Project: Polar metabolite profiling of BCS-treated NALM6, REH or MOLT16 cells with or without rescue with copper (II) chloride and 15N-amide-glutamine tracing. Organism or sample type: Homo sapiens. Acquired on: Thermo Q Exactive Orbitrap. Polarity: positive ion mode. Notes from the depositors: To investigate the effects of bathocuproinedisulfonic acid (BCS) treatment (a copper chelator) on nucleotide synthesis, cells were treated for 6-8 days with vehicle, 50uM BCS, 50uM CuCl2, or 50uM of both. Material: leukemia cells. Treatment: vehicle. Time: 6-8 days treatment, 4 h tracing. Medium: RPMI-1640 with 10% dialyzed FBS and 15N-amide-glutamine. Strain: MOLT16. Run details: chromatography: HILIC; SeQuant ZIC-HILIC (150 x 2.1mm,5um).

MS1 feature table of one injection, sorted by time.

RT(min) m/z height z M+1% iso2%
11.39 504.111 1.3e5 - - -
11.39 330.042 1.2e5 - - -
11.39 285.011 9.6e4 - - -
11.42 360.112 3.7e5 - - -
11.42 391.043 3.0e5 - - -
11.42 381.041 1.3e5 - - -
11.42 412.961 1.1e5 - - -
11.42 408.005 9.9e4 - - -
11.42 251.068 8.5e4 - - -
11.44 365.068 4.7e5 - - -
11.44 307.065 2.4e5 - - -
11.44 262.056 1.4e5 - - -
11.44 243.049 9.2e4 - - -
11.44 395.997 8.8e4 - - -
11.44 375.052 8.2e4 - - -
11.47 350.154 2.9e5 - - -
11.47 287.086 1.3e5 - - -
11.47 495.110 1.2e5 - - -
11.49 343.052 3.0e5 - - -
11.49 329.045 2.1e5 - - -
11.49 462.992 1.8e5 - - -
11.49 484.276 1.7e5 - - -
11.49 270.102 1.1e5 - - -
11.49 268.966 9.4e4 - - -
11.49 183.040 8.2e4 - - -
11.52 202.035 1.1e5 - - -
11.52 318.091 1.1e5 - - -
11.52 295.049 9.7e4 - - -
11.52 187.001 8.5e4 - - -
11.54 252.992 5.4e5 - - -
11.54 330.028 2.8e5 - - -
11.54 470.113 1.8e5 - - -
11.54 513.120 1.3e5 - - -
11.54 645.128 1.2e5 - - -
11.54 196.983 9.1e4 - - -
11.54 329.032 8.1e4 - - -
11.57 446.034 1.3e5 - - -
11.57 231.030 1.1e5 - - -
11.57 468.016 8.3e4 - - -
11.59 246.000 7.7e5 1 10 9
